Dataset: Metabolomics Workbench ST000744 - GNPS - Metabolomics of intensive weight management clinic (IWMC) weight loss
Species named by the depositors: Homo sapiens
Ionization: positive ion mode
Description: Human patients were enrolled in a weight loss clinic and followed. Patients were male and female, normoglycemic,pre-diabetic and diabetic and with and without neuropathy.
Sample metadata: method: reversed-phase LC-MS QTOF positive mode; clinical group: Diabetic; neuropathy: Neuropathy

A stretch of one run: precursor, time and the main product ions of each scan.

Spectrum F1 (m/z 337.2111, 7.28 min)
```
59.0626 | 1000
337.2135 | 447
```

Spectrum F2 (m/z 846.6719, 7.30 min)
```
788.6179 | 1000
184.0733 | 122
```

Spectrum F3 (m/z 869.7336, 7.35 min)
```
811.6685 | 1000
184.0722 | 147
```

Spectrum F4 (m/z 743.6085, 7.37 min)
```
743.6035 | 1000
602.5865 | 522
584.5797 | 183
725.6036 | 103
470.3522 | 82
708.5793 | 78
602.5215 | 66
552.5123 | 58
700.4978 | 47
184.0711 | 47
262.2507 | 43
469.3610 | 40
725.6386 | 37
602.6240 | 31
364.3537 | 29
164.0068 | 26
580.5527 | 25
600.7090 | 25
600.6916 | 24
725.5288 | 16
120.9681 | 15
602.5038 | 15
```

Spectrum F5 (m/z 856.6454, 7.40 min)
```
856.6465 | 1000
798.6389 | 707
184.0726 | 133
796.6384 | 49
```

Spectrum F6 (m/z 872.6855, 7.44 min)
```
814.6340 | 1000
184.0728 | 135
```

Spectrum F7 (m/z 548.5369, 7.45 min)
```
548.5428 | 1000
264.2666 | 410
236.2360 | 304
530.5201 | 67
531.4081 | 63
282.2887 | 58
252.2727 | 40
254.2509 | 38
282.2757 | 23
530.5464 | 21
518.5141 | 16
121.1007 | 10
```

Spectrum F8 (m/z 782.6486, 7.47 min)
```
764.6389 | 1000
184.0723 | 467
602.5875 | 450
262.2523 | 252
599.4991 | 103
584.5736 | 101
723.5105 | 98
620.6061 | 63
264.2689 | 50
723.4743 | 40
572.5681 | 40
641.5735 | 29
577.5193 | 26
250.2547 | 22
```

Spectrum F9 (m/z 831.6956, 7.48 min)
```
831.6904 | 1000
773.6500 | 308
184.0729 | 223
813.6816 | 9
185.0744 | 7
```

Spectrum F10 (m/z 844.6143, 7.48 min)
```
844.6249 | 1000
786.6017 | 468
785.5453 | 173
682.6313 | 52
184.0726 | 49
664.6143 | 21
661.5445 | 20
369.3488 | 13
661.5707 | 13
```

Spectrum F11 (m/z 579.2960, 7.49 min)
```
301.1409 | 1000
579.2939 | 211
```

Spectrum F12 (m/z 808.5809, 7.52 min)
```
808.5886 | 1000
790.6564 | 310
628.6047 | 130
749.5190 | 86
625.5211 | 58
184.0736 | 43
262.2541 | 37
610.5934 | 35
264.2690 | 21
646.6174 | 19
625.5697 | 15
750.6258 | 12
603.5317 | 11
795.6187 | 10
795.6506 | 10
665.4759 | 8
```

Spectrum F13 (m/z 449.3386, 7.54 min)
```
449.3352 | 1000
59.0616 | 510
419.3046 | 160
410.3088 | 84
419.8183 | 62
162.9464 | 40
262.2512 | 31
389.7941 | 27
419.7963 | 23
410.8193 | 22
```

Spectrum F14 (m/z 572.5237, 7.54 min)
```
537.4875 | 1000
313.2704 | 309
299.2592 | 292
327.2863 | 82
285.2418 | 71
555.4981 | 64
555.4070 | 26
```

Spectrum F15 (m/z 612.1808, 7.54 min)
```
577.5079 | 1000
314.2773 | 239
338.2782 | 198
313.2709 | 183
339.2841 | 175
612.1815 | 132
576.5043 | 130
315.2790 | 120
312.2586 | 109
340.2909 | 109
337.2727 | 100
595.5201 | 91
341.2913 | 79
311.2582 | 62
```

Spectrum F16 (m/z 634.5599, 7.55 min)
```
313.2711 | 1000
617.5148 | 379
599.4962 | 371
361.2773 | 163
287.2373 | 143
269.2241 | 108
339.2911 | 71
203.1762 | 57
245.2288 | 34
257.2466 | 29
171.1162 | 24
189.1653 | 22
239.2344 | 21
```

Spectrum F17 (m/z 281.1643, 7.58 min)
```
151.0273 | 1000
150.0255 | 825
149.0227 | 504
281.1632 | 224
207.0896 | 167
206.0886 | 60
121.0280 | 53
205.0859 | 50
122.0331 | 44
123.0338 | 35
```

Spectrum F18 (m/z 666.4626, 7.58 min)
```
610.4034 | 1000
554.3387 | 699
497.2735 | 608
498.2757 | 553
553.3365 | 408
609.3964 | 281
496.2715 | 170
441.2116 | 168
442.2170 | 139
440.2056 | 122
552.3358 | 80
385.1497 | 76
384.1456 | 48
328.0829 | 37
495.2617 | 34
```

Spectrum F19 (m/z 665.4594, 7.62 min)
```
665.4637 | 1000
609.3965 | 248
553.3331 | 175
497.2742 | 123
496.2720 | 87
608.4006 | 62
552.3334 | 56
440.2094 | 28
441.2023 | 23
495.2669 | 21
439.2037 | 19
384.1441 | 11
328.0871 | 10
552.3655 | 7
385.1578 | 6
383.1464 | 5
```

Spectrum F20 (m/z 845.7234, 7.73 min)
```
787.6694 | 1000
845.7198 | 217
184.0729 | 162
```

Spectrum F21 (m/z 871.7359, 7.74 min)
```
813.6849 | 1000
871.7374 | 193
184.0726 | 141
```

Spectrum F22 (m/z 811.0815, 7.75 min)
```
751.5815 | 1000
627.5894 | 637
752.5831 | 250
184.0737 | 143
628.5901 | 111
750.5787 | 89
626.5889 | 88
787.6659 | 22
808.0757 | 21
```

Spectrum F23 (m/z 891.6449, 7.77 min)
```
891.6575 | 1000
809.6512 | 714
750.5779 | 196
626.5873 | 60
262.0496 | 29
184.0726 | 16
809.5643 | 15
```

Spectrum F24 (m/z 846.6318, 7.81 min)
```
846.6365 | 1000
788.6586 | 255
787.5630 | 203
663.5717 | 37
684.6500 | 29
184.0729 | 25
787.6686 | 9
641.5744 | 8
666.6416 | 8
648.6356 | 6
641.6075 | 5
```

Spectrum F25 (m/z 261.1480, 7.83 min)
```
98.9743 | 1000
160.0270 | 350
99.9751 | 222
140.0036 | 131
201.0530 | 105
160.0127 | 93
244.1474 | 58
56.0336 | 55
158.0078 | 46
```

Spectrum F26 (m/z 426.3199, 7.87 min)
```
426.3214 | 1000
417.3194 | 428
162.9452 | 140
262.2473 | 76
136.9350 | 73
118.9197 | 34
184.0638 | 28
```

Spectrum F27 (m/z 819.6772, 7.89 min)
```
819.6852 | 1000
760.6165 | 110
761.5822 | 102
636.6272 | 58
184.0734 | 43
761.6122 | 40
760.5374 | 22
429.2395 | 17
185.0774 | 14
813.6852 | 14
802.6935 | 13
801.6748 | 13
657.6488 | 8
656.6460 | 8
815.7031 | 7
802.6586 | 7
803.6786 | 6
```

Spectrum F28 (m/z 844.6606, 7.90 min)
```
844.6688 | 1000
786.5983 | 834
184.0732 | 113
776.5995 | 19
785.5488 | 18
```

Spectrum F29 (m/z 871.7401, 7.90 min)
```
813.6851 | 1000
184.0721 | 145
811.6656 | 65
```

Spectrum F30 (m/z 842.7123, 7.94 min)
```
784.5853 | 1000
184.0730 | 915
783.5763 | 258
782.5698 | 62
659.5760 | 47
```

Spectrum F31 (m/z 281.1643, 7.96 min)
```
151.0284 | 1000
150.0265 | 890
149.0219 | 621
281.1619 | 212
207.0927 | 131
206.0890 | 59
122.0329 | 53
123.0341 | 43
205.0861 | 34
121.0280 | 26
```

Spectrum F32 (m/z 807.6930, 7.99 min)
```
807.6899 | 1000
748.6205 | 196
624.6294 | 61
184.0727 | 21
624.6012 | 17
624.4992 | 14
748.4893 | 13
421.3306 | 13
388.2899 | 12
666.6072 | 10
624.5485 | 10
420.3241 | 10
387.2913 | 10
600.6024 | 9
594.6146 | 8
360.2601 | 7
359.2531 | 6
748.5286 | 6
666.5825 | 5
```

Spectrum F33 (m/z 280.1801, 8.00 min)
```
149.0235 | 1000
150.0267 | 999
206.0898 | 141
121.0287 | 55
205.0866 | 50
122.0323 | 45
```

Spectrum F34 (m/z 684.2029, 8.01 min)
```
684.2042 | 1000
429.0890 | 258
341.0179 | 172
355.0697 | 106
221.0852 | 41
281.0549 | 29
400.9844 | 22
207.0312 | 21
266.9994 | 19
295.1071 | 13
147.0659 | 11
445.1212 | 7
489.0481 | 7
73.0477 | 6
```

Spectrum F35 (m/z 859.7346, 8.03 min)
```
801.6824 | 1000
184.0734 | 156
```

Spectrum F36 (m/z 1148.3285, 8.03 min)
```
355.0706 | 1000
1113.3108 | 965
429.0804 | 629
357.0678 | 601
356.0715 | 600
372.1076 | 558
430.0858 | 557
1113.2589 | 482
431.0923 | 450
824.6511 | 332
823.6855 | 249
505.1193 | 195
446.1212 | 183
445.1216 | 183
869.4418 | 170
371.1134 | 167
852.7034 | 84
281.0444 | 73
```

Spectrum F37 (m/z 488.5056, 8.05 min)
```
488.5008 | 1000
107.0689 | 236
471.4727 | 196
89.0585 | 103
289.2740 | 95
430.3810 | 56
275.2599 | 41
303.2861 | 21
205.1253 | 19
57.0721 | 19
287.1407 | 13
210.1108 | 11
453.3448 | 11
113.1389 | 11
59.0602 | 10
57.0338 | 8
71.0818 | 7
154.1236 | 7
```

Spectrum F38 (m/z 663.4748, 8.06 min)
```
607.3891 | 1000
495.2649 | 888
551.3235 | 888
439.2011 | 242
342.3071 | 134
341.3036 | 131
646.5470 | 109
383.1396 | 83
628.5397 | 82
287.2360 | 28
362.2757 | 27
327.0775 | 27
288.2421 | 21
```

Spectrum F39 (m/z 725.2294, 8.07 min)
```
643.5261 | 1000
665.4566 | 212
542.4849 | 69
335.1268 | 67
608.4092 | 48
609.4173 | 45
497.2762 | 41
666.4794 | 40
664.4589 | 37
725.2234 | 34
552.3328 | 25
413.2555 | 24
607.3947 | 22
361.2609 | 22
666.4571 | 22
553.3353 | 21
```

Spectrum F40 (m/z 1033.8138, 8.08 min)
```
643.5249 | 1000
1033.8110 | 546
413.2660 | 302
642.5775 | 109
```

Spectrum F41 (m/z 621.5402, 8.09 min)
```
603.5882 | 1000
262.2521 | 212
263.2560 | 156
585.5764 | 95
621.5488 | 59
339.2886 | 40
280.2638 | 38
603.5328 | 27
250.2502 | 23
573.5810 | 22
```

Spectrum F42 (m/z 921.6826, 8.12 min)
```
643.5296 | 1000
921.6755 | 571
301.1410 | 104
820.6769 | 48
642.6001 | 37
839.6994 | 36
839.6745 | 34
863.7072 | 27
836.6770 | 23
```

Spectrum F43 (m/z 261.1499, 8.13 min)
```
98.9746 | 1000
99.9765 | 400
200.0571 | 210
139.9996 | 198
159.9997 | 188
244.1226 | 174
201.0575 | 158
159.0380 | 140
126.0958 | 125
140.9972 | 88
141.0069 | 88
158.9938 | 70
160.0417 | 47
124.1114 | 41
```

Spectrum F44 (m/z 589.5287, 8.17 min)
```
589.5275 | 1000
370.3536 | 523
59.0629 | 288
557.5012 | 58
```

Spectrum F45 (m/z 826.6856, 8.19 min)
```
826.6755 | 1000
815.7027 | 777
184.0729 | 235
778.6117 | 187
816.7086 | 158
654.6169 | 105
767.6019 | 34
779.6196 | 16
```

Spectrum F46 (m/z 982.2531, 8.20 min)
```
982.2604 | 1000
371.1010 | 175
355.0700 | 121
445.1196 | 82
429.0909 | 69
281.0528 | 35
341.0201 | 32
223.0656 | 22
519.1398 | 20
922.6576 | 15
900.7118 | 14
922.7217 | 14
266.9991 | 13
503.1134 | 12
297.0875 | 12
838.6979 | 9
900.6749 | 7
297.0695 | 6
324.9864 | 6
521.1327 | 6
```

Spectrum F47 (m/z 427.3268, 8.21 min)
```
427.3254 | 1000
418.3178 | 286
162.9463 | 209
185.1225 | 162
264.2595 | 147
222.0152 | 125
418.3382 | 117
184.0774 | 77
376.3992 | 74
185.1114 | 71
418.8168 | 58
383.1835 | 56
264.2722 | 46
105.0242 | 44
222.0291 | 43
149.0195 | 35
139.1143 | 34
131.0884 | 22
262.9753 | 15
240.0467 | 15
```

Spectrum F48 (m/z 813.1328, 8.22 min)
```
184.0710 | 1000
794.6919 | 79
795.6658 | 49
810.6510 | 42
633.6403 | 38
632.6485 | 38
628.5512 | 33
124.9987 | 32
795.7010 | 32
264.2693 | 30
185.0782 | 28
265.2726 | 27
788.6181 | 26
795.6387 | 21
788.6022 | 21
```

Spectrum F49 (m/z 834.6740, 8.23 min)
```
834.6677 | 1000
361.2735 | 53
693.6216 | 45
632.6346 | 41
474.3736 | 36
614.6260 | 33
805.1329 | 24
184.0723 | 18
805.6390 | 16
776.6489 | 16
794.5710 | 11
651.5236 | 9
633.6333 | 8
518.8553 | 8
775.5333 | 8
775.4994 | 7
346.0108 | 7
832.5778 | 6
805.1708 | 5
392.3833 | 5
```

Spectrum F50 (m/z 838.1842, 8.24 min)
```
779.6133 | 1000
778.6075 | 522
655.6181 | 465
654.6162 | 336
838.1846 | 85
```

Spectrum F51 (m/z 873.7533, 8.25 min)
```
815.7008 | 1000
873.7514 | 214
184.0718 | 137
```

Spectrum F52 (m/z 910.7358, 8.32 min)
```
852.6865 | 1000
492.3736 | 102
184.0727 | 72
850.6394 | 36
```

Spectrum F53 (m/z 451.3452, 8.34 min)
```
451.3420 | 1000
59.0626 | 360
392.2785 | 74
434.2937 | 58
102.1318 | 56
60.0822 | 36
149.0257 | 23
356.9430 | 18
60.0631 | 14
```

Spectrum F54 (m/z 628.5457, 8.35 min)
```
628.5519 | 1000
383.3190 | 277
411.3460 | 220
523.4796 | 160
355.2835 | 150
593.5569 | 120
467.4065 | 117
467.4359 | 76
327.2456 | 70
439.3747 | 55
611.3546 | 52
350.3367 | 46
313.2749 | 37
611.5244 | 30
301.1425 | 24
523.4531 | 16
467.3893 | 15
439.3904 | 15
155.1445 | 13
123.1158 | 8
262.2549 | 6
```

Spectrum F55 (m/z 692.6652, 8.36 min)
```
692.6657 | 1000
414.2717 | 234
413.2651 | 163
59.0628 | 71
301.1415 | 70
302.1419 | 48
616.6014 | 23
262.2574 | 13
454.4125 | 13
634.6262 | 12
674.6440 | 11
675.6099 | 10
280.2635 | 10
675.5431 | 7
674.6017 | 7
616.6373 | 5
412.4075 | 5
391.3160 | 5
```

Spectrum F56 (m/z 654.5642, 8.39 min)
```
636.6253 | 1000
654.5660 | 679
381.2966 | 315
549.4874 | 304
383.3160 | 215
355.2809 | 105
409.3357 | 103
618.6054 | 98
282.2809 | 89
300.2905 | 83
264.2644 | 74
577.5244 | 67
619.5620 | 66
318.3024 | 62
265.2612 | 51
581.2651 | 44
355.3007 | 42
618.6364 | 32
652.5914 | 30
339.2948 | 26
606.6166 | 26
600.6084 | 24
```

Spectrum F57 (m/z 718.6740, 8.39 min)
```
718.6838 | 1000
184.0716 | 488
369.3520 | 306
683.5953 | 224
577.5237 | 177
282.2780 | 165
701.5978 | 146
315.2051 | 109
671.3711 | 95
603.5206 | 90
283.2783 | 83
59.0611 | 66
443.2562 | 52
71.0641 | 31
313.2823 | 22
185.0793 | 17
```

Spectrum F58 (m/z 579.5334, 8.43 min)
```
301.1410 | 1000
579.5352 | 401
```

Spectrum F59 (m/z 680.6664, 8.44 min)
```
680.6663 | 1000
663.4542 | 492
607.3901 | 164
59.0628 | 130
551.3271 | 112
495.2651 | 102
604.6021 | 49
575.5045 | 32
407.3146 | 27
439.2033 | 25
383.3192 | 15
```

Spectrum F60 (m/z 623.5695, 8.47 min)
```
605.6053 | 1000
264.2679 | 156
265.2706 | 138
587.5952 | 105
236.2374 | 90
237.2395 | 58
575.5935 | 25
```

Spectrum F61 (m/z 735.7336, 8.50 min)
```
735.7349 | 1000
88.1130 | 159
630.6121 | 120
648.6268 | 48
630.6370 | 40
184.0740 | 36
648.6447 | 32
264.2682 | 31
628.2509 | 26
648.6017 | 17
59.0614 | 14
447.3369 | 13
280.2636 | 12
282.2769 | 10
262.2460 | 7
```

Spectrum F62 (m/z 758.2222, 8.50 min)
```
758.2218 | 1000
281.0505 | 167
503.1060 | 138
429.0861 | 99
341.0170 | 79
415.0350 | 58
355.0689 | 56
184.0727 | 48
221.0831 | 33
147.0646 | 16
326.9641 | 15
207.0316 | 15
295.1042 | 9
266.9983 | 9
741.2017 | 7
475.0013 | 7
755.8093 | 6
400.9828 | 5
```

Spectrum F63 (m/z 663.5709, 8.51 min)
```
607.3920 | 1000
495.2659 | 907
551.3257 | 849
663.5624 | 502
369.3531 | 313
439.2011 | 228
645.6341 | 156
383.1447 | 57
295.2269 | 50
327.0763 | 40
277.2199 | 27
645.5698 | 25
383.1254 | 25
278.2832 | 23
161.1322 | 23
287.2897 | 22
```
